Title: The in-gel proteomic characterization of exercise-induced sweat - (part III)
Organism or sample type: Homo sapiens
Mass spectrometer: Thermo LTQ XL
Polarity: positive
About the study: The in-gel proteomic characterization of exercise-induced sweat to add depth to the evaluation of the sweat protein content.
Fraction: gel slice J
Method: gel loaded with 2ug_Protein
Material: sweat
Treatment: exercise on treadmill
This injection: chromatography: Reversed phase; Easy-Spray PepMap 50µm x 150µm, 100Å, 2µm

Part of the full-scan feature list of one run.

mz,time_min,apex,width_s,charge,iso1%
469.328,7.43,5.0e2,13,-,-
393.297,7.48,1.2e4,24,1,26
365.105,7.48,4.4e3,20,-,-
441.296,7.48,1.9e3,37,-,-
536.164,7.48,8.8e2,52,-,-
760.219,7.48,8.0e2,13,-,-
404.116,7.48,7.1e2,24,-,-
380.190,7.51,1.1e3,60,-,-
391.284,7.54,4.1e3,37,-,-
366.139,7.54,2.3e3,29,-,-
373.321,7.54,6.2e2,224,-,-
358.048,7.68,4.7e2,68,-,-
442.829,7.81,1.0e3,64,-,-
381.863,7.81,7.4e2,66,-,-
425.945,7.81,7.2e2,56,-,-
517.158,7.81,5.9e2,49,-,-
517.839,7.95,1.3e3,120,-,-
480.892,7.95,1.3e3,112,-,-
853.780,7.95,7.5e2,56,-,-
577.899,8.08,7.4e2,96,-,-
893.229,8.08,6.3e2,200,-,-
602.877,8.08,5.9e2,56,-,-
482.898,8.08,4.7e2,41,-,-
594.882,8.22,9.3e2,112,-,-
379.393,8.22,7.2e2,191,-,-
551.858,8.22,6.6e2,200,-,-
394.864,8.36,6.4e2,72,-,-
355.055,8.50,1.3e3,104,-,-
407.424,8.50,6.9e2,130,-,-
581.088,8.50,6.7e2,129,-,-
385.913,8.50,6.6e2,88,-,-
653.815,8.50,6.5e2,83,-,-
620.008,8.50,5.4e2,56,-,-
384.894,8.50,5.1e2,63,-,-
355.048,8.61,8.1e2,56,-,-
426.950,8.61,7.8e2,152,-,-
488.882,8.61,7.6e2,66,-,-
471.986,8.75,1.6e3,232,-,-
567.890,8.75,8.1e2,71,-,-
873.200,8.75,7.1e2,133,-,-
673.229,8.75,6.8e2,103,-,-
819.213,8.75,6.8e2,175,-,-
636.868,8.75,6.5e2,200,-,-
400.350,8.75,5.9e2,47,-,-
468.880,8.75,5.4e2,88,-,-
455.991,8.77,1.4e3,232,-,-
376.907,8.77,7.1e2,112,-,-
860.788,8.77,7.0e2,71,-,-
585.979,8.77,6.0e2,88,-,-
402.963,8.86,7.5e2,228,-,-
588.914,8.86,5.6e2,73,-,-
674.849,8.86,5.4e2,55,-,-
432.907,8.86,5.2e2,56,-,-
562.875,8.86,5.0e2,104,-,-
394.984,8.86,4.4e2,79,-,-
442.983,9.00,1.5e3,191,-,-
639.862,9.00,6.9e2,167,-,-
757.244,9.00,6.6e2,56,-,-
618.903,9.00,6.3e2,96,-,-
758.221,9.00,6.2e2,152,-,-
615.830,9.00,5.1e2,56,-,-
571.879,9.14,2.7e3,145,-,-
364.888,9.14,1.6e3,224,-,-
451.931,9.14,1.3e3,215,-,-
450.871,9.14,1.0e3,200,-,-
367.992,9.14,8.8e2,47,-,-
484.828,9.14,6.1e2,150,-,-
453.915,9.14,5.4e2,103,-,-
443.919,9.27,1.3e3,159,-,-
698.967,9.27,7.1e2,134,-,-
375.093,9.27,7.0e2,104,-,-
369.372,9.27,7.0e2,175,-,-
355.878,9.27,5.3e2,159,-,-
428.918,9.27,5.3e2,80,-,-
747.827,9.27,5.1e2,57,-,-
549.241,9.27,5.0e2,49,-,-
883.804,9.27,4.8e2,64,-,-
556.976,9.41,4.0e3,191,-,-
429.950,9.41,1.9e3,213,-,-
523.254,9.41,1.0e3,175,-,-
366.884,9.41,8.9e2,192,-,-
412.871,9.41,8.5e2,104,-,-
607.885,9.41,5.0e2,48,-,-
507.065,9.41,4.8e2,134,-,-
639.253,9.55,1.2e3,160,-,-
513.811,9.55,1.2e3,208,-,-
477.895,9.55,9.9e2,175,-,-
479.899,9.55,7.3e2,112,-,-
596.152,9.68,6.1e2,159,-,-
723.878,9.68,4.7e2,49,-,-
534.866,9.68,4.5e2,103,-,-
457.947,9.82,1.0e3,207,-,-
375.878,9.82,8.1e2,208,-,-
449.111,9.82,7.2e2,144,-,-
581.119,9.82,6.8e2,64,-,-
465.279,9.82,5.0e2,49,-,-
617.270,9.96,3.0e3,176,-,-
458.956,9.96,1.3e3,159,-,-
460.947,9.96,1.2e3,232,-,-
428.995,9.96,8.6e2,96,-,-
364.974,9.96,8.4e2,144,-,-
394.864,9.96,8.0e2,104,-,-
520.828,9.96,6.8e2,89,-,-
593.921,9.96,6.3e2,152,-,-
427.018,10.10,1.7e3,152,-,-
403.204,10.10,7.8e2,175,-,-
756.245,10.10,6.9e2,56,-,-
601.207,10.10,6.9e2,104,-,-
634.820,10.10,6.4e2,63,-,-
354.889,10.10,6.4e2,118,-,-
395.847,10.21,8.9e2,200,-,-
975.788,10.21,8.8e2,63,-,-
437.970,10.21,8.7e2,208,-,-
380.969,10.21,8.4e2,208,-,-
389.377,10.21,4.1e2,63,-,-
434.905,10.32,8.2e3,270,-,-
684.872,10.32,1.4e3,240,-,-
652.861,10.32,1.1e3,183,-,-
610.183,10.32,9.1e2,152,-,-
745.366,10.46,1.5e3,216,-,-
696.414,10.46,1.3e3,142,-,-
1038.270,10.46,9.1e2,201,1,96
647.906,10.46,8.0e2,208,-,-
375.093,10.46,7.2e2,41,-,-
618.272,10.46,4.5e2,55,-,-
448.875,10.60,1.1e4,285,-,-
438.965,10.60,2.0e3,232,-,-
590.934,10.60,9.7e2,208,-,-
728.162,10.60,6.0e2,63,-,-
391.893,10.60,5.8e2,38,-,-
492.860,10.60,5.5e2,79,-,-
367.992,10.60,4.9e2,71,-,-
411.945,10.73,4.8e3,255,-,-
719.862,10.73,1.5e3,192,-,-
595.895,10.73,1.3e3,208,-,-
602.792,10.73,1.2e3,192,-,-
429.894,10.73,5.8e2,142,-,-
459.915,10.87,3.0e3,247,-,-
833.852,10.87,7.9e2,208,-,-
679.917,10.87,7.6e2,192,-,-
517.159,10.87,6.9e2,104,-,-
508.852,10.87,6.9e2,137,-,-
417.901,10.87,5.9e2,57,-,-
454.960,11.01,2.6e3,240,-,-
478.879,11.01,2.5e3,240,-,-
366.108,11.01,8.5e2,79,-,-
435.887,11.01,8.0e2,167,-,-
492.050,11.01,6.5e2,128,-,-
570.878,11.14,3.1e3,247,-,-
476.942,11.14,2.8e3,240,-,-
460.869,11.14,2.6e3,206,-,-
543.942,11.14,1.5e3,224,-,-
738.767,11.14,1.5e3,112,-,-
578.831,11.14,1.5e3,232,-,-
766.344,11.14,1.3e3,199,-,-
488.881,11.14,1.1e3,96,-,-
606.900,11.14,1.0e3,224,-,-
966.248,11.14,1.0e3,232,1,72
536.849,11.14,7.7e2,200,-,-
614.885,11.14,7.2e2,128,-,-
457.871,11.28,6.3e3,262,-,-
584.851,11.28,5.3e3,270,-,-
587.830,11.28,4.8e3,207,-,-
548.897,11.28,2.5e3,247,-,-
394.918,11.28,1.4e3,232,-,-
581.889,11.28,1.2e3,216,-,-
507.818,11.28,1.1e3,79,-,-
594.848,11.28,9.4e2,32,-,-
370.884,11.28,8.1e2,208,-,-
464.871,11.41,7.0e3,292,-,-
638.249,11.41,4.8e3,212,-,-
469.864,11.41,4.2e3,359,-,-
399.873,11.41,4.1e3,254,-,-
380.882,11.41,2.3e3,142,-,-
603.800,11.41,1.7e3,112,-,-
368.889,11.41,1.5e3,232,-,-
468.881,11.41,1.2e3,49,-,-
350.884,11.41,1.2e3,49,-,-
619.857,11.41,1.0e3,65,-,-
482.928,11.41,9.0e2,80,-,-
446.866,11.54,3.6e3,126,-,-
373.882,11.54,2.7e3,110,-,-
612.840,11.54,2.0e3,110,-,-
498.846,11.54,1.9e3,88,-,-
447.879,11.54,1.3e3,223,-,-
553.853,11.67,8.3e3,300,-,-
613.870,11.67,1.8e3,72,-,-
463.893,11.67,1.7e3,55,-,-
436.889,11.80,1.5e4,224,-,-
430.871,11.80,5.1e3,85,-,-
493.887,11.80,3.9e3,69,-,-
696.804,11.80,3.6e3,38,-,-
730.800,11.80,3.5e3,93,-,-
491.924,11.80,2.7e3,62,-,-
454.899,11.92,3.9e4,171,-,-
442.906,11.92,2.8e4,216,-,-
436.966,11.92,2.2e4,187,-,-
438.922,11.92,9.2e3,68,-,-
564.865,11.92,4.5e3,61,-,-
478.866,11.92,4.0e3,75,-,-
405.951,11.92,3.7e3,30,-,-
459.932,11.92,3.4e3,38,-,-
362.897,11.92,3.1e3,38,-,-
601.894,11.92,3.1e3,38,-,-
470.904,11.92,3.1e3,46,-,-
406.936,11.92,3.0e3,54,-,-
877.791,11.92,2.9e3,30,-,-
747.828,11.92,2.8e3,38,-,-
555.914,12.05,4.5e4,201,-,-
440.868,12.05,3.2e4,308,-,-
464.888,12.05,2.1e4,150,-,-
462.892,12.05,1.9e4,120,-,-
408.918,12.05,1.9e4,193,1,13
550.959,12.05,1.8e4,167,-,-
570.825,12.05,9.8e3,150,-,-
611.853,12.05,8.3e3,121,-,-
360.913,12.05,8.1e3,120,-,-
577.845,12.05,6.4e3,178,-,-
709.815,12.05,5.0e3,69,-,-
714.809,12.05,5.0e3,155,-,-
575.844,12.05,5.0e3,171,-,-
559.936,12.05,4.9e3,23,-,-
480.902,12.05,4.8e3,68,-,-
362.940,12.05,4.7e3,68,-,-
480.859,12.05,4.3e3,30,-,-
442.867,12.05,4.2e3,46,-,-
830.793,12.05,4.2e3,38,-,-
596.845,12.05,4.1e3,182,1,61
558.872,12.05,3.8e3,30,-,-
369.941,12.05,3.2e3,61,-,-
424.895,12.17,2.1e5,209,1,6
660.873,12.17,3.9e4,127,-,-
734.842,12.17,2.8e4,119,1,18
578.880,12.17,1.8e4,200,-,-
587.849,12.17,1.6e4,209,-,-
720.829,12.17,1.1e4,163,-,-
494.847,12.17,1.1e4,222,-,-
676.845,12.17,9.9e3,142,-,-
595.877,12.17,9.8e3,274,-,-
614.840,12.17,7.7e3,127,-,-
364.935,12.17,6.5e3,120,-,-
446.916,12.17,5.3e3,68,-,-
472.911,12.17,5.1e3,157,-,-
871.792,12.17,5.0e3,45,-,-
445.944,12.17,4.9e3,53,-,-
675.904,12.17,4.6e3,105,-,-
366.931,12.17,4.2e3,53,-,-
711.819,12.17,4.0e3,45,-,-
736.798,12.17,3.6e3,53,-,-
603.822,12.17,3.0e3,38,-,-
566.886,12.30,7.9e4,185,-,-
441.922,12.30,6.3e4,238,-,-
572.863,12.30,6.0e4,201,-,-
598.867,12.30,4.2e4,127,1,9
577.896,12.30,2.3e4,127,-,-
571.877,12.30,2.2e4,157,-,-
556.886,12.30,2.1e4,135,1,17
680.866,12.30,1.9e4,170,-,-
457.894,12.30,1.4e4,204,-,-
975.833,12.30,1.3e4,134,-,-
853.779,12.30,1.1e4,127,-,-
482.898,12.30,1.1e4,119,-,-
722.847,12.30,1.0e4,119,-,-
412.908,12.30,1.0e4,134,-,-
451.870,12.30,9.7e3,200,-,-
568.869,12.30,8.7e3,148,-,-
969.794,12.30,8.3e3,104,-,-
714.855,12.30,8.3e3,207,-,-
639.830,12.30,8.2e3,200,-,-
468.910,12.30,7.5e3,215,-,-
730.897,12.30,7.1e3,215,-,-
957.821,12.30,6.8e3,90,-,-
927.868,12.30,5.3e3,148,-,-
948.796,12.30,5.3e3,38,-,-
850.784,12.30,5.2e3,61,-,-
477.916,12.30,5.1e3,97,-,-
724.880,12.30,4.6e3,67,-,-
491.051,12.30,3.9e3,85,-,-
561.873,12.43,2.2e4,142,1,27
796.848,12.43,1.9e4,142,-,-
713.871,12.43,1.8e4,112,-,-
828.832,12.43,1.7e4,127,-,-
717.803,12.43,1.4e4,127,-,-
564.891,12.43,1.3e4,127,-,-
460.917,12.43,1.2e4,150,-,-
581.918,12.43,1.2e4,200,-,-
576.885,12.43,1.1e4,68,-,-
638.859,12.43,1.0e4,127,-,-
970.878,12.43,9.4e3,119,-,-
444.887,12.43,9.3e3,97,-,-
960.778,12.43,9.1e3,104,-,-
956.759,12.43,9.0e3,148,-,-
540.869,12.43,8.8e3,127,-,-
836.795,12.43,7.7e3,119,-,-
932.822,12.43,7.2e3,148,-,-
578.843,12.43,6.4e3,120,-,-
703.865,12.43,6.1e3,119,-,-
1150.692,12.43,6.0e3,52,-,-
861.833,12.43,5.8e3,60,-,-
365.104,12.43,5.7e3,138,-,-
664.853,12.43,5.4e3,60,-,-
845.785,12.43,5.1e3,53,-,-
702.823,12.43,5.0e3,120,-,-
560.830,12.43,4.4e3,82,-,-
862.767,12.43,4.2e3,38,-,-
811.877,12.43,4.1e3,53,-,-
611.949,12.43,4.1e3,67,-,-
854.765,12.43,4.0e3,53,-,-
843.834,12.43,4.0e3,104,-,-
426.929,12.43,2.7e3,68,-,-
696.844,12.55,1.7e5,149,1,10
430.912,12.55,1.6e5,193,1,6
690.827,12.55,7.5e4,156,1,11
708.838,12.55,5.5e4,156,-,-
554.852,12.55,3.9e4,193,-,-
712.817,12.55,3.5e4,185,-,-
706.800,12.55,2.3e4,185,-,-
1104.768,12.55,1.9e4,119,-,-
1234.724,12.55,1.7e4,112,-,-
588.836,12.55,1.5e4,208,-,-
1114.724,12.55,1.4e4,97,-,-
985.823,12.55,1.1e4,112,-,-
428.917,12.55,1.1e4,127,-,-
944.773,12.55,1.1e4,140,-,-
838.797,12.55,1.1e4,75,-,-
750.816,12.55,8.2e3,82,-,-
706.838,12.55,8.2e3,170,-,-
950.793,12.55,8.0e3,112,-,-
825.801,12.55,7.9e3,76,-,-
1086.763,12.55,7.9e3,74,-,-
678.839,12.55,7.8e3,170,-,-
756.803,12.55,7.8e3,148,-,-
602.842,12.55,7.1e3,134,-,-
1370.697,12.55,6.0e3,82,-,-
833.882,12.55,5.1e3,97,-,-
1113.781,12.55,5.0e3,68,-,-
459.897,12.55,4.6e3,68,-,-
1093.740,12.55,4.6e3,67,-,-
1017.731,12.55,4.3e3,45,-,-
544.854,12.55,4.2e3,60,-,-
980.872,12.55,4.1e3,60,-,-
465.922,12.55,4.0e3,90,-,-
385.888,12.55,3.8e3,82,-,-
692.952,12.55,3.2e3,76,-,-
832.818,12.67,9.4e4,134,1,20
962.776,12.67,6.1e4,127,1,14
968.793,12.67,5.2e4,119,-,-
1098.751,12.67,3.6e4,119,1,17
838.836,12.67,2.6e4,112,1,16
446.886,12.67,2.2e4,170,-,-
674.849,12.67,1.7e4,112,-,-
586.873,12.67,1.5e4,119,-,-
716.835,12.67,1.4e4,119,-,-
1080.746,12.67,1.4e4,74,-,-
988.782,12.67,1.2e4,89,-,-
723.822,12.67,1.2e4,75,-,-
1240.744,12.67,1.1e4,97,-,-
989.755,12.67,1.1e4,133,-,-
810.823,12.67,1.1e4,104,-,-
800.825,12.67,1.0e4,140,-,-
578.804,12.67,1.0e4,132,-,-
812.819,12.67,9.6e3,127,-,-
850.829,12.67,9.4e3,104,-,-
392.907,12.67,8.7e3,207,-,-
775.803,12.67,8.4e3,97,-,-
707.854,12.67,7.6e3,192,-,-
1156.710,12.67,7.5e3,112,-,-
990.812,12.67,7.2e3,89,-,-
614.808,12.67,6.9e3,192,-,-
1076.754,12.67,6.3e3,89,-,-
425.945,12.67,6.1e3,142,-,-
930.790,12.67,6.0e3,74,-,-
589.852,12.67,5.9e3,105,-,-
917.795,12.67,5.7e3,89,-,-
867.855,12.67,5.6e3,37,-,-
710.814,12.67,5.4e3,170,-,-
662.856,12.67,5.3e3,60,-,-
496.844,12.67,5.2e3,75,-,-
824.807,12.67,5.1e3,60,-,-
521.865,12.67,5.0e3,90,-,-
645.804,12.67,4.7e3,45,-,-
952.868,12.67,4.3e3,82,-,-
589.890,12.67,4.3e3,82,-,-
693.806,12.67,2.9e3,60,-,-
560.869,12.80,2.4e5,178,-,-
826.801,12.80,8.1e4,142,-,-
978.749,12.80,2.6e4,127,-,-
814.816,12.80,2.1e4,82,-,-
884.760,12.80,1.7e4,112,-,-
1228.709,12.80,1.4e4,97,-,-
580.862,12.80,1.3e4,104,-,-
484.850,12.80,1.2e4,82,-,-
1020.734,12.80,1.2e4,127,-,-
692.859,12.80,1.1e4,134,-,-
1250.698,12.80,1.0e4,82,-,-
634.801,12.80,9.7e3,82,-,-
691.875,12.80,9.0e3,140,-,-
952.815,12.80,8.7e3,119,-,-
854.810,12.80,8.5e3,112,-,-
731.854,12.80,8.3e3,163,-,-
